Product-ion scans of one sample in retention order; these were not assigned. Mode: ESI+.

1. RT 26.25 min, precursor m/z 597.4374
#1 537.6683/5
#2 539.6483/3
#3 541.6708/4
#4 578.8173/3
#5 579.7163/13
#6 580.6160/100
#7 581.5602/2

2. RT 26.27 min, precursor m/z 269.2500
#1 135.0856/54
#2 138.1102/23
#3 139.0961/31
#4 154.1878/46
#5 167.1983/70
#6 171.2088/26
#7 206.0798/58
#8 218.9713/70
#9 228.1983/100

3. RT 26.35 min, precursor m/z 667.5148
#1 140.1427/4
#2 146.9807/3
#3 172.8500/3
#4 184.0729/9
#5 210.8683/2
#6 229.2856/3
#7 244.0829/3
#8 338.1982/3
#9 376.2603/7
#10 377.1502/3
#11 440.2883/10
#12 496.3528/69
#13 524.3486/18
#14 542.4988/3
#15 543.4002/16
#16 544.5463/3
#17 580.4102/100
#18 667.5222/14

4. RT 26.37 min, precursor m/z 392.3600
#1 150.1107/3
#2 252.3125/3
#3 308.3427/11
#4 336.3575/31
#5 337.3237/2
#6 356.6545/3
#7 360.4243/3
#8 374.4522/100
#9 375.4194/12

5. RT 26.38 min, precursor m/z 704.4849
#1 184.0988/100
#2 563.6023/2
#3 591.6130/13
#4 592.6959/10
#5 641.6229/3
#6 644.7640/2
#7 645.8001/4
#8 646.7023/4
#9 648.2504/2
#10 672.6877/3
#11 685.6840/6
#12 686.7060/15
#13 687.7814/4

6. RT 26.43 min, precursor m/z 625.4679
#1 149.0961/2
#2 291.1940/12
#3 356.2329/3
#4 375.2513/8
#5 376.2595/23
#6 412.2957/15
#7 440.2906/39
#8 496.3526/100
#9 524.3478/25
#10 580.4103/30

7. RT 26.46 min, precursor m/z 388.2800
#1 135.0899/4
#2 141.1632/7
#3 146.1532/4
#4 151.1948/4
#5 171.2066/4
#6 203.2581/5
#7 248.2400/5
#8 275.7544/4
#9 304.3388/9
#10 325.2646/16
#11 328.6588/6
#12 332.3795/100
#13 333.2078/6
#14 342.7840/4
#15 343.4227/19
#16 356.3964/51
#17 371.4123/66

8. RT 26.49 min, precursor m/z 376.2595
#1 169.1217/16
#2 193.2325/23
#3 249.0229/20
#4 267.3246/19
#5 291.3639/16
#6 293.3389/100
#7 302.3383/50
#8 332.3520/15

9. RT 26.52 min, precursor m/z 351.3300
#1 95.1119/32
#2 121.0004/67
#3 127.0986/27
#4 137.1299/88
#5 165.2095/100
#6 179.2170/77
#7 194.9265/24
#8 197.2188/47
#9 277.3372/67
#10 281.2994/76
#11 294.7290/42
#12 334.3822/72

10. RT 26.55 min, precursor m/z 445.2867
#1 333.1614/4
#2 389.2242/100
#3 445.2865/48

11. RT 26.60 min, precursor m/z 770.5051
#1 184.0731/6
#2 275.1752/4
#3 293.1860/14
#4 364.2008/3
#5 365.1854/4
#6 376.2595/100
#7 382.2121/14
#8 383.1962/9
#9 465.2850/18
#10 466.2696/93
#11 483.2958/33
#12 484.2800/5
#13 549.3430/21
#14 567.3533/34
#15 585.3640/4
#16 668.4381/13
#17 686.4484/9
#18 770.5053/45

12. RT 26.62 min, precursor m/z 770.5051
#1 293.3320/3
#2 376.3974/75
#3 377.0054/4
#4 383.3443/2
#5 465.5300/11
#6 466.4439/100
#7 467.3031/4
#8 549.5425/24
#9 567.5479/97
#10 568.5724/3
#11 585.6516/3
#12 629.8243/3
#13 657.7858/2
#14 658.7402/4
#15 668.6466/91
#16 669.8427/2
#17 710.9197/2
#18 752.8192/9

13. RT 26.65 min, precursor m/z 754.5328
#1 235.2108/9
#2 310.2372/18
#3 364.4221/12
#4 390.3947/7
#5 571.7126/15
#6 642.7872/12
#7 649.5641/6
#8 669.7177/8
#9 673.7736/6
#10 691.6846/5
#11 693.8712/6
#12 695.5815/100
#13 696.5527/14
#14 697.4406/7
#15 722.8452/6
#16 735.8971/6
#17 736.8411/36
#18 737.7200/41

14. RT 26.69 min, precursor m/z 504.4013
#1 138.1345/11
#2 251.1201/9
#3 252.1818/4
#4 321.3609/29
#5 361.3078/5
#6 364.4131/13
#7 377.3129/61
#8 378.3377/38
#9 392.4142/75
#10 443.4246/5
#11 444.5155/13
#12 445.5081/4
#13 459.4311/20
#14 461.4408/5
#15 476.5572/100
#16 485.5775/13
#17 486.5396/28
#18 487.4714/31

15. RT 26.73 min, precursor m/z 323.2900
#1 121.1156/12
#2 123.0895/36
#3 127.1716/10
#4 155.0961/25
#5 165.1902/46
#6 179.2047/40
#7 180.0537/10
#8 183.2255/29
#9 203.2368/16
#10 207.2536/34
#11 249.2460/33
#12 253.3011/18
#13 266.3261/16
#14 287.2959/100

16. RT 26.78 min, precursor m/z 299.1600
#1 149.1712/97
#2 243.2278/100
#3 244.0638/4

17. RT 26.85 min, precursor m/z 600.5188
#1 376.3967/15
#2 487.7346/5
#3 488.5851/100
#4 528.6729/3
#5 582.6606/4
#6 583.6246/3
#7 585.6810/3

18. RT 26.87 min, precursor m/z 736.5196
#1 227.2510/100
#2 227.8803/10
#3 431.4285/3
#4 487.4807/4
#5 581.7855/3
#6 676.7588/3
#7 718.1743/3
#8 718.9525/16
#9 719.7362/82

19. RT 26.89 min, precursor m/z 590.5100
#1 323.3397/5
#2 435.5217/19
#3 436.4442/2
#4 477.5688/8
#5 478.5504/100
#6 479.5188/3
#7 517.6035/36
#8 518.6089/2
#9 530.3997/4
#10 532.6557/2
#11 533.7927/3
#12 545.5601/3
#13 572.6666/12
#14 573.5807/16

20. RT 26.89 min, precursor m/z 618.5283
#1 98.0965/4
#2 140.1069/5
#3 207.1349/4
#4 240.1566/29
#5 352.2818/4
#6 394.2796/100
#7 464.4062/5
#8 506.4047/14
#9 543.4526/7
#10 618.5318/13

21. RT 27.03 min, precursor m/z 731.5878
#1 98.0965/4
#2 184.0731/10
#3 465.3419/17
#4 466.3489/3
#5 490.3509/3
#6 516.4019/3
#7 533.4044/44
#8 546.4123/3
#9 563.4024/3
#10 577.4666/20
#11 589.4671/2
#12 618.4794/4
#13 619.4651/96
#14 645.5281/14
#15 658.5376/2
#16 731.5905/100

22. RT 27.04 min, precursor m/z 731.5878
#1 466.5418/4
#2 533.5978/13
#3 577.6820/4
#4 578.6864/3
#5 618.8354/10
#6 619.6683/100
#7 620.2970/6
#8 645.7410/14

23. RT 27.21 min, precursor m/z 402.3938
#1 149.0982/10
#2 202.1169/18
#3 204.1857/28
#4 217.2183/9
#5 219.2534/25
#6 220.2497/42
#7 275.2917/9
#8 301.3744/34
#9 317.3365/17
#10 318.3447/7
#11 329.3905/11
#12 332.4057/11
#13 355.4227/6
#14 357.4290/27
#15 370.6832/6
#16 385.4656/100
#17 386.1807/7
#18 393.6518/7

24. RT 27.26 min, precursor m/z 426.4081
#1 123.1277/4
#2 184.1923/7
#3 218.2216/4
#4 267.3337/5
#5 282.3445/4
#6 325.4018/4
#7 348.3918/4
#8 352.4070/8
#9 353.3916/4
#10 356.3922/4
#11 363.4391/30
#12 366.4272/19
#13 368.4534/13
#14 370.3939/61
#15 379.4384/5
#16 381.4471/41
#17 409.4578/100
#18 410.1034/5

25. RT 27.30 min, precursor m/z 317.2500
#1 135.1227/13
#2 149.1443/55
#3 149.9368/2
#4 151.1826/7
#5 165.2140/3
#6 175.1925/5
#7 177.2240/16
#8 187.2373/2
#9 191.2132/100
#10 192.0245/4
#11 203.1778/9
#12 232.2954/3
#13 243.3017/9
#14 247.3042/29
#15 289.3391/4
#16 299.3516/85
#17 300.3001/4

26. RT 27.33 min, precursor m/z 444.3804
#1 123.1165/44
#2 146.9567/39
#3 149.0601/53
#4 262.8477/40
#5 344.8338/44
#6 354.2217/39
#7 372.2993/100
#8 388.2060/62
#9 388.2550/46
#10 426.3360/96

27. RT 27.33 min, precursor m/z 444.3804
#1 248.2068/4
#2 275.3156/6
#3 299.3334/4
#4 311.3489/4
#5 346.4227/6
#6 372.4203/8
#7 380.6726/4
#8 381.4472/22
#9 386.4558/11
#10 387.6581/8
#11 398.6812/7
#12 399.4364/22
#13 409.4749/13
#14 412.4785/7
#15 415.4446/4
#16 425.4937/21
#17 426.4944/100
#18 427.4840/32

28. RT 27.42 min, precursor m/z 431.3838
#1 149.0996/5
#2 173.2140/22
#3 209.2598/11
#4 211.2077/2
#5 244.2188/100
#6 245.2399/18
#7 272.1872/5
#8 321.1911/5
#9 343.2606/3
#10 375.4308/4
#11 385.7448/3

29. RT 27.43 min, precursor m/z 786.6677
#1 140.1069/5
#2 184.0732/43
#3 254.1719/3
#4 407.2875/4
#5 408.2952/34
#6 409.3033/5
#7 433.3029/11
#8 459.3559/3
#9 475.3503/4
#10 476.3575/78
#11 489.3659/3
#12 520.4199/6
#13 532.4202/4
#14 562.4178/100
#15 588.4817/4
#16 632.5452/4
#17 674.5433/26
#18 786.6686/13

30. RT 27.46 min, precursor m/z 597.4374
#1 485.5262/5
#2 495.6552/3
#3 521.5209/4
#4 523.6321/5
#5 534.7059/8
#6 537.5429/12
#7 539.5991/12
#8 540.6147/4
#9 541.6581/15
#10 552.7889/5
#11 561.7393/4
#12 565.5942/9
#13 572.6118/4
#14 578.8475/13
#15 579.6614/66
#16 580.6368/100
#17 581.5424/5
#18 582.5115/3

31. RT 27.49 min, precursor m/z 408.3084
#1 123.1636/3
#2 221.2430/89
#3 222.1941/20
#4 225.2683/2
#5 248.2625/11
#6 249.2455/36
#7 250.2643/100
#8 251.1096/6
#9 266.2818/76
#10 267.3110/4
#11 294.3104/10
#12 334.4017/8
#13 362.4076/74
#14 363.3821/14
#15 364.4198/3
#16 390.4804/62
#17 391.4713/23
#18 406.4366/41

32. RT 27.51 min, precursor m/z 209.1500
#1 145.1814/2
#2 147.1183/4
#3 166.1122/4
#4 167.1884/4
#5 174.0034/7
#6 191.2461/100
#7 192.1645/13

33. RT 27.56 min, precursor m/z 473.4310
#1 163.1563/4
#2 198.2484/3
#3 228.2711/3
#4 244.2419/14
#5 345.4186/3
#6 346.4018/5
#7 356.4063/3
#8 361.4104/5
#9 389.3375/3
#10 401.6671/3
#11 410.4885/4
#12 413.5010/9
#13 417.3674/100
#14 418.4299/11
#15 427.5111/3
#16 441.5368/3
#17 454.9064/7
#18 457.5492/3

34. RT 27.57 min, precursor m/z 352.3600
#1 97.9966/27
#2 114.1066/27
#3 125.1370/100
#4 128.1050/77
#5 185.0721/45
#6 199.0504/36
#7 208.0892/41
#8 227.1364/49
#9 241.2700/43
#10 297.3159/54

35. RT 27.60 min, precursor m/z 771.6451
#1 487.4391/18
#2 489.4680/30
#3 519.5766/59
#4 543.5228/18
#5 547.6267/18
#6 630.8334/32
#7 632.8929/20
#8 659.6628/100
#9 686.8643/20
#10 694.3650/18
#11 695.7626/17
#12 711.7561/21
#13 713.8569/35
#14 715.7284/19
#15 726.9945/19
#16 737.5076/21
#17 753.9205/73
#18 754.7612/70

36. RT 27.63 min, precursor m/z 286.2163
#1 226.2616/100
#2 227.1821/8
#3 228.2057/3
#4 244.2903/29
#5 244.9745/4
#6 269.2570/16

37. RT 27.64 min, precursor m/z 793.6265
#1 509.5046/16
#2 580.6808/21
#3 581.7377/41
#4 608.7738/39
#5 621.7262/17
#6 661.8811/16
#7 677.8658/16
#8 681.7955/24
#9 695.7421/13
#10 706.2458/15
#11 709.2435/14
#12 721.9907/23
#13 733.9203/44
#14 735.1027/17
#15 735.9240/12
#16 750.8384/18
#17 775.8751/100
#18 776.6321/17

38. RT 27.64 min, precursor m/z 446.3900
#1 109.1011/81
#2 122.0977/35
#3 123.0816/46
#4 123.1171/47
#5 137.0453/75
#6 148.9071/34
#7 149.0599/84
#8 176.9930/64
#9 204.8713/32
#10 346.2409/62
#11 354.8227/33
#12 360.0162/47
#13 418.6772/34
#14 422.5096/44
#15 428.3551/100
#16 428.3903/52

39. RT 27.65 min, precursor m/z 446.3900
#1 177.2077/5
#2 288.3441/3
#3 324.3544/6
#4 335.0656/5
#5 345.3681/13
#6 355.4158/6
#7 373.2132/12
#8 386.2747/10
#9 387.4175/4
#10 389.4547/8
#11 390.4615/17
#12 400.4279/9
#13 401.4477/13
#14 404.0648/4
#15 416.6606/4
#16 428.5103/100
#17 429.4181/50
#18 430.2572/43

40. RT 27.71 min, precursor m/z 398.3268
#1 379.4489/8
#2 381.4133/100
#3 382.0917/4

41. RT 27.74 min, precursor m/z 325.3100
#1 95.0856/35
#2 97.1012/27
#3 99.0805/12
#4 109.1012/40
#5 111.0806/14
#6 111.1169/19
#7 121.1011/16
#8 123.1168/43
#9 129.0910/27
#10 137.1323/24
#11 139.1115/12
#12 149.1324/12
#13 151.1479/11
#14 157.1223/17
#15 163.1481/12
#16 269.1530/15
#17 307.2987/14
#18 325.3067/100

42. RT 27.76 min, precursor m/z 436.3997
#1 313.3375/11
#2 314.3134/20
#3 380.4207/3
#4 391.4647/100
#5 418.4977/28
#6 419.4485/4

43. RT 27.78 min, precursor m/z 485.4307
#1 100.1250/15
#2 185.1995/5
#3 198.2248/4
#4 209.2282/5
#5 220.0576/4
#6 228.2625/6
#7 276.3464/5
#8 298.2622/13
#9 326.3668/5
#10 359.4360/4
#11 363.3930/9
#12 425.4311/8
#13 428.7621/17
#14 429.4164/38
#15 443.4420/5
#16 447.4346/5
#17 467.5368/100
#18 468.5074/18

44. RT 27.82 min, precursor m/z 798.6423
#1 435.5092/12
#2 549.5981/13
#3 613.8966/25
#4 614.8717/30
#5 626.7385/12
#6 657.8745/34
#7 668.0829/14
#8 686.7799/66
#9 700.6855/14
#10 713.6760/18
#11 724.9580/24
#12 735.4066/21
#13 738.8278/14
#14 739.7654/44
#15 763.8641/14
#16 766.7681/26
#17 780.8317/100
#18 781.8969/22

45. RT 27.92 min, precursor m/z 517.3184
#1 251.2430/7
#2 377.3170/19
#3 391.3752/18
#4 395.3962/5
#5 404.4918/6
#6 405.4365/9
#7 419.4675/5
#8 443.4564/10
#9 457.5109/12
#10 459.5381/16
#11 461.4467/22
#12 471.5661/6
#13 472.5043/11
#14 475.5122/8
#15 481.5222/17
#16 498.5701/24
#17 499.5256/100
#18 500.4227/10

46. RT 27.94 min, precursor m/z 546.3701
#1 433.4691/12
#2 459.4126/40
#3 461.3642/11
#4 473.7227/5
#5 485.5796/8
#6 487.5675/14
#7 488.5815/11
#8 489.5750/30
#9 490.3683/23
#10 500.7322/8
#11 501.5748/18
#12 502.5681/6
#13 510.4872/13
#14 511.5956/9
#15 527.6977/44
#16 528.6660/100
#17 529.5258/72
#18 530.4804/6

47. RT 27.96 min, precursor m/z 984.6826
#1 199.1955/19
#2 227.2253/100
#3 227.9618/8
#4 271.2944/3
#5 331.3087/5
#6 359.4194/3
#7 459.3706/4
#8 487.3713/5
#9 503.4406/4
#10 531.5479/6
#11 547.5506/3
#12 769.6526/2
#13 785.8125/2
#14 871.9648/4
#15 872.9391/2
#16 949.9106/3
#17 967.0995/9
#18 967.9054/42

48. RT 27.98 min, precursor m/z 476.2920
#1 363.3537/4
#2 364.4049/9
#3 376.3817/2
#4 417.4873/2
#5 419.4143/5
#6 420.4048/10
#7 440.5305/2
#8 441.4303/9
#9 457.4983/13
#10 459.4846/100
#11 460.3688/4

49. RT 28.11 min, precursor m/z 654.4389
#1 195.1359/61
#2 542.3605/17
#3 569.4344/12
#4 581.9382/30
#5 582.7307/59
#6 591.6802/30
#7 593.8198/18
#8 594.6515/35
#9 595.5964/36
#10 596.6724/18
#11 597.8738/28
#12 608.8295/10
#13 609.6503/13
#14 618.8186/14
#15 635.7065/12
#16 636.6901/100
#17 637.5392/95
#18 645.4448/20

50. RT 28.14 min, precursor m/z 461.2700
#1 403.4414/10
#2 404.3942/73
#3 405.3549/100
#4 406.1542/3
#5 443.5352/8

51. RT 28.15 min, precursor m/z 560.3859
#1 344.4024/10
#2 392.4498/15
#3 419.4962/83
#4 447.4461/9
#5 459.4232/13
#6 460.4660/14
#7 461.5266/12
#8 497.5950/14
#9 500.6019/8
#10 501.4785/10
#11 502.5689/12
#12 503.5368/21
#13 504.4423/21
#14 514.7981/9
#15 515.6137/17
#16 541.6387/37
#17 542.6185/100
#18 543.6169/33

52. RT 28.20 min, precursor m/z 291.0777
#1 95.1297/5
#2 135.1610/8
#3 169.0466/3
#4 175.1329/4
#5 206.1710/3
#6 219.2789/3
#7 229.9784/3
#8 263.1929/6
#9 273.3422/100
#10 274.3420/11

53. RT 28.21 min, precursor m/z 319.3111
#1 109.1257/41
#2 135.1304/100
#3 149.1963/38
#4 149.9555/14
#5 163.1938/46
#6 165.1069/61
#7 175.2081/42
#8 179.1847/44
#9 189.1520/41
#10 191.2241/47
#11 197.2361/18
#12 221.2776/26
#13 233.1165/18
#14 235.1866/42
#15 247.2912/14
#16 259.2732/17
#17 263.3169/24
#18 302.3146/14

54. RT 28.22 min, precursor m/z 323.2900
#1 97.1286/66
#2 123.1050/100
#3 137.1605/74
#4 139.1477/21
#5 141.0811/26
#6 151.1340/87
#7 155.1341/65
#8 169.1129/74
#9 183.2224/62
#10 211.2270/99
#11 222.1307/20
#12 224.7404/27
#13 288.2570/22

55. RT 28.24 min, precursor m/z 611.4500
#1 149.0443/10
#2 199.1323/11
#3 213.1482/13
#4 221.0837/20
#5 222.0845/10
#6 239.0944/12
#7 240.0946/8
#8 281.0503/7
#9 285.0099/10
#10 286.0103/6
#11 299.0614/15
#12 300.0614/12
#13 309.2782/32
#14 355.0693/69
#15 356.0698/100
#16 416.0368/12
#17 490.0541/6
#18 611.4453/6

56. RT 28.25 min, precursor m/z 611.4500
#1 355.1858/24
#2 356.1996/29
#3 526.4598/2
#4 535.7123/2
#5 551.5684/2
#6 553.6727/4
#7 555.4877/3
#8 571.1135/2
#9 578.1915/4
#10 579.7064/2
#11 587.1492/6
#12 592.8419/2
#13 593.6708/11
#14 594.6378/100
#15 595.5679/5

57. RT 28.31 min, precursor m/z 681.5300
#1 547.1299/4
#2 549.6339/2
#3 594.5977/100
#4 595.6027/3
#5 607.7080/3
#6 621.7472/5
#7 623.7333/6
#8 624.9044/5
#9 625.7199/4
#10 645.6784/2
#11 649.6783/2
#12 662.7577/3
#13 663.6881/10
#14 664.6197/4
#15 673.2708/13

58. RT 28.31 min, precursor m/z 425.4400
#1 140.1434/75
#2 141.1467/49
#3 142.1502/7
#4 425.4384/100

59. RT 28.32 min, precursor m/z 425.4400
#1 140.1673/100
#2 141.1830/60
#3 303.3409/3
#4 341.3759/11
#5 369.3168/21

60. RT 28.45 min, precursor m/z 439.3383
#1 137.1241/9
#2 239.1860/10
#3 271.2994/7
#4 309.3754/10
#5 323.3006/9
#6 337.3973/10
#7 379.3869/21
#8 382.4636/17
#9 383.4165/100
#10 392.6926/15
#11 397.4728/8
#12 424.6906/14

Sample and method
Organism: Homo sapiens
Mass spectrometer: LTQ Orbitrap Velos
Sample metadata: material: primary human airway epithelial cells; time: 12 h; treatment: mock infection; method: lipidomics LC-MS/MS positive mode, HSS T3 column, LTQ Orbitrap Velos
Title: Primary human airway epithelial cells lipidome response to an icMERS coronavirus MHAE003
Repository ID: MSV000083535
